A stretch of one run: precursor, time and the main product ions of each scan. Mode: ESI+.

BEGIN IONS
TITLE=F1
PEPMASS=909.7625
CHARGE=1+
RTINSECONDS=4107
431.3849 11
578.6113 27
579.7040 31
580.6171 37
605.7644 16
607.5735 32
608.6227 45
610.6732 12
611.6005 17
625.6763 19
627.6475 19
635.6985 26
636.7198 67
653.5361 22
849.8977 38
850.8831 12
858.9639 11
866.2155 11
874.8912 15
891.1807 36
892.0438 100
893.0809 29
END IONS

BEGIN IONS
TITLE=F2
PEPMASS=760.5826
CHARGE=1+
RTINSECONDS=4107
184.0538 100
185.0660 4
504.4680 4
619.7109 4
741.8571 8
742.8179 17
743.7323 5
END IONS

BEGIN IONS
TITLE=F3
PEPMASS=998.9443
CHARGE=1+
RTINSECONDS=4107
95.0860 9
162.1043 6
165.2046 6
184.0730 100
311.3134 9
315.7543 6
347.8716 6
351.7560 6
386.2667 5
442.8800 5
531.6748 6
611.7082 6
670.4865 10
693.4558 7
694.4825 10
746.5115 11
981.0109 11
END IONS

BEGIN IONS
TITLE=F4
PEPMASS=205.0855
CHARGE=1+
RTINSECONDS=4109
150.0552 52
158.8191 45
158.8258 43
163.9671 100
205.0872 62
END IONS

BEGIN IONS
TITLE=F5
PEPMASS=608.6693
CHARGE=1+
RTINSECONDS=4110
267.3319 22
548.6647 29
552.4905 24
590.8439 100
591.8081 44
END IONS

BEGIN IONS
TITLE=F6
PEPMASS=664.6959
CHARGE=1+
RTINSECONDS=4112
277.2975 5
295.2466 10
311.3262 3
552.5724 6
553.5873 9
591.6533 9
605.6345 8
607.7954 5
608.6139 18
609.5676 100
612.8179 9
629.8982 8
630.7928 100
647.7274 79
648.7877 51
END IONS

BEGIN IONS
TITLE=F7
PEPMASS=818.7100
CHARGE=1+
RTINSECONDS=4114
184.0868 89
185.0652 9
495.5793 11
496.5684 28
497.5846 26
521.6713 8
524.6456 7
525.6216 8
544.5837 10
545.5869 18
547.5798 15
549.6367 34
550.6263 28
551.6466 32
573.6028 16
576.6611 12
577.6466 18
601.6198 7
605.6213 8
783.8713 13
801.0349 25
801.8469 100
END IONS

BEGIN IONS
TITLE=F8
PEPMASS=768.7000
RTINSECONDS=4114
95.0856 6
109.1013 4
184.0733 100
341.3051 11
467.4095 4
468.4146 10
469.4150 9
493.4229 5
494.4277 20
495.4331 23
496.4447 20
497.4459 20
521.4584 12
522.4600 30
523.4630 42
524.4713 4
525.4774 5
550.4929 13
551.4947 15
579.5275 10
627.5325 27
750.7279 5
END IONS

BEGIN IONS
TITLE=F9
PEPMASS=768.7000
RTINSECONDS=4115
467.5226 11
468.5136 26
469.5078 21
493.5687 17
494.5251 50
495.5412 71
496.5555 49
497.5362 53
521.5839 23
522.5553 81
523.5449 100
524.5724 8
525.5645 10
549.6183 10
550.5900 39
551.6089 60
577.6025 3
578.6173 17
579.6383 34
627.6393 59
750.8956 12
751.7913 32
END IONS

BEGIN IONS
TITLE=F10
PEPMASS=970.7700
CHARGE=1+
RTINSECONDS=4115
337.3333 19
338.3263 16
339.3849 5
622.6741 5
623.6638 45
624.6535 100
625.6454 68
626.6513 8
627.7276 5
647.6487 34
648.6396 99
649.6379 67
650.6349 7
651.6370 7
671.6403 5
672.6741 15
673.6465 12
934.8237 6
935.8871 8
952.2159 9
952.9506 55
953.9012 97
END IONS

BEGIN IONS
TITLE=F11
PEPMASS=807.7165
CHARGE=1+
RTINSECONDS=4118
124.9994 3
184.0733 100
185.0770 11
END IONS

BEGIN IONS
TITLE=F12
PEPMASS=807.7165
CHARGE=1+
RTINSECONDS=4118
184.0770 53
185.1872 13
505.5326 9
523.7245 15
524.6609 14
525.6554 13
527.5880 13
533.5844 12
534.6152 9
549.6441 9
550.7911 15
551.7090 11
683.8542 24
709.7765 11
747.6447 25
748.7078 30
749.6711 15
751.8256 18
771.9294 13
789.2708 19
789.9418 100
790.8978 26
END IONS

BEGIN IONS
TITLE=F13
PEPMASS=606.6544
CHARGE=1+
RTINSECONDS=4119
267.3177 66
284.3561 54
588.7919 100
589.7238 42
END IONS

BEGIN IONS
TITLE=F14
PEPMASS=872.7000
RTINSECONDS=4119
184.0337 81
185.0083 6
573.6247 8
574.5806 12
575.6819 15
576.5723 10
577.6832 9
593.4584 7
595.6365 9
598.6387 5
599.6409 9
600.6990 8
601.5817 10
615.5977 10
616.6971 5
619.5713 5
687.7799 40
731.8589 4
837.8959 8
853.9888 4
855.0436 24
855.8676 100
END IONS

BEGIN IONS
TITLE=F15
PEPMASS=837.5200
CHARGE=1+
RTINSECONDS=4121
340.0424 13
463.5678 100
652.7483 4
654.8455 4
777.7959 9
778.7874 84
780.9054 6
781.8318 6
819.0452 4
820.0480 17
820.7462 17
END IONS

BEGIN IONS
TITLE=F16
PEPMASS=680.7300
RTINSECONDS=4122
357.4370 3
383.3513 4
385.3342 16
575.6290 5
604.8835 3
605.8922 7
624.5054 4
627.7942 9
645.6927 36
661.7568 4
662.8057 51
663.7742 100
664.3925 5
END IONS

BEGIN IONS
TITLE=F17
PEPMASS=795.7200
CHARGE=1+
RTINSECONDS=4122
494.5247 23
495.5323 45
496.5234 38
497.5451 14
520.5585 12
521.5518 34
522.5908 72
523.5866 100
524.5707 87
548.5724 30
549.5906 58
550.5801 71
551.5846 22
552.5985 20
577.5986 20
578.5879 26
605.6196 11
606.6705 13
654.6588 10
739.7301 56
777.9393 13
778.8114 63
END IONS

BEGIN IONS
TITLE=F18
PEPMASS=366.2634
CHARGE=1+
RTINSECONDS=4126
95.0861 39
123.0795 35
138.0907 25
152.1706 35
183.8584 24
236.7830 25
284.2930 100
304.8991 24
321.2966 58
330.2072 34
END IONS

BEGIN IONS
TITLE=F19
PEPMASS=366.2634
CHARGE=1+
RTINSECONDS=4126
115.0797 7
123.1526 8
147.0971 7
177.2101 7
212.2539 11
226.1713 7
240.2413 8
268.2920 14
279.1770 14
282.2216 9
283.3024 6
290.3147 6
306.2940 27
307.2354 9
308.3518 14
309.1954 6
310.3300 11
311.2363 6
321.1624 14
324.3514 17
349.3699 100
350.3609 7
END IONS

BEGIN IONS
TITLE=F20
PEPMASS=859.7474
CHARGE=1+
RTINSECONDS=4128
95.0856 3
184.0733 100
185.0771 11
261.2213 6
END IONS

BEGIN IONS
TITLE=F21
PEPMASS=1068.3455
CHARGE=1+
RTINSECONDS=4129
149.0448 64
150.0435 6
167.0552 12
184.0724 4
207.0323 6
209.0119 6
221.0841 100
222.0845 20
225.0426 90
226.0425 19
227.0224 5
239.0947 50
240.0953 12
281.0511 31
282.0522 10
285.0088 5
295.1032 19
296.1041 7
299.0617 37
300.0622 15
355.0707 11
369.1224 6
END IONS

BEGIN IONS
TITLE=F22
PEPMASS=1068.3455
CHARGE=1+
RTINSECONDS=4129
147.0654 4
149.0449 58
167.0554 13
184.0733 4
207.0323 7
209.0116 5
221.0841 100
225.0426 85
227.0215 4
239.0946 44
281.0511 34
285.0096 6
295.1029 19
299.0616 41
313.1136 4
355.0698 14
359.0280 5
369.1217 7
END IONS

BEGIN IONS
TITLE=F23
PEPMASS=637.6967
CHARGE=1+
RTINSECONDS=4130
241.2567 4
259.2777 12
381.4335 42
539.7791 6
544.8171 7
550.7925 7
562.7892 4
571.7554 7
577.7059 8
579.6139 4
581.4703 10
584.7806 3
590.8890 5
591.7713 87
601.8886 3
602.8097 9
605.6836 16
609.8456 6
618.8849 17
619.7593 100
620.8078 94
629.3092 6
END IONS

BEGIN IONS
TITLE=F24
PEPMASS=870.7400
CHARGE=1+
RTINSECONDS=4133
184.1338 5
547.6424 10
548.6359 33
549.6392 29
572.6017 6
573.6183 10
574.6297 8
575.6913 11
576.6536 9
577.6600 10
596.6350 6
597.6265 8
599.6511 5
601.6768 6
602.6694 5
603.6626 6
624.6553 5
625.6396 6
835.9248 8
852.8584 7
853.8755 100
854.6041 6
END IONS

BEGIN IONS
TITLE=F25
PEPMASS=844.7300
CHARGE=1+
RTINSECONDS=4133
545.6226 5
547.6265 30
573.6292 100
574.3525 3
575.6458 4
576.6654 4
577.6627 5
601.6614 4
809.8738 7
827.8185 55
END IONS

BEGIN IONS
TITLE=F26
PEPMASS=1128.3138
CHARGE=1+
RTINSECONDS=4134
267.0795 14
281.1012 38
282.1030 11
295.2219 5
324.9318 11
341.0403 23
342.1951 13
355.0682 100
356.0894 45
415.1340 5
429.1079 85
430.1218 63
501.7444 4
503.0986 29
504.1639 24
552.7748 5
577.2980 10
578.1969 3
1095.7764 8
1096.4463 4
1111.1094 13
1112.2773 49
END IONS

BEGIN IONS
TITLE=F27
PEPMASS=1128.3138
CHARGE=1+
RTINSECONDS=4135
251.0372 3
267.0757 12
281.0772 34
295.1712 5
325.0300 8
327.1210 4
341.0583 30
355.0994 100
369.2382 5
415.1377 5
429.1453 98
501.6132 5
503.1316 36
577.0738 9
1095.0966 5
1110.2197 12
1111.3932 30
END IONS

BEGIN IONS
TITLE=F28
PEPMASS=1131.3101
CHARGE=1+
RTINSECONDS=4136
281.0861 30
282.1526 18
341.0676 29
342.0832 22
343.0853 21
355.1456 100
356.0564 65
357.1012 49
429.1212 88
430.1620 75
431.2006 74
432.2415 41
503.1740 21
504.1712 36
506.1247 19
552.7954 27
553.7820 20
578.6376 40
579.7376 48
1113.1804 20
1113.8466 41
1114.4719 22
END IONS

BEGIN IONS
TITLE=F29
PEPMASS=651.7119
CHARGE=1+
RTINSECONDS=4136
295.2886 5
357.4284 4
395.4381 7
585.8181 5
591.7709 7
592.7192 4
595.7041 7
601.9931 3
605.7911 7
615.7152 4
616.9197 7
623.9724 3
633.7639 100
634.7300 51
635.6346 6
END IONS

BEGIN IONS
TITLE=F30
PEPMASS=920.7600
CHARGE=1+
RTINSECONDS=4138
313.3404 3
573.6589 10
574.6340 9
575.6440 10
597.6201 10
598.6376 3
599.6620 13
600.6395 4
601.6567 5
621.6669 5
623.6169 25
624.6683 4
625.6643 19
647.6503 4
649.7551 8
885.9347 10
903.2629 9
903.9187 100
904.5737 4
END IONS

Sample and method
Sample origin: Mus musculus; MERS coronavirus
Mass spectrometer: LTQ Orbitrap Velos
Time: day 2
Material: lung
Strain: C57BL/6J-hDPP4
Treatment: icMERS-CoV MA1 infection, 5x10^4 pfu
Dose: 5x10^4 pfu
Method: lipidomics LC-MS/MS positive mode, LTQ Orbitrap Velos, HSS T3
Title: Mouse lung lipidome response to an icMERS coronavirus MM001
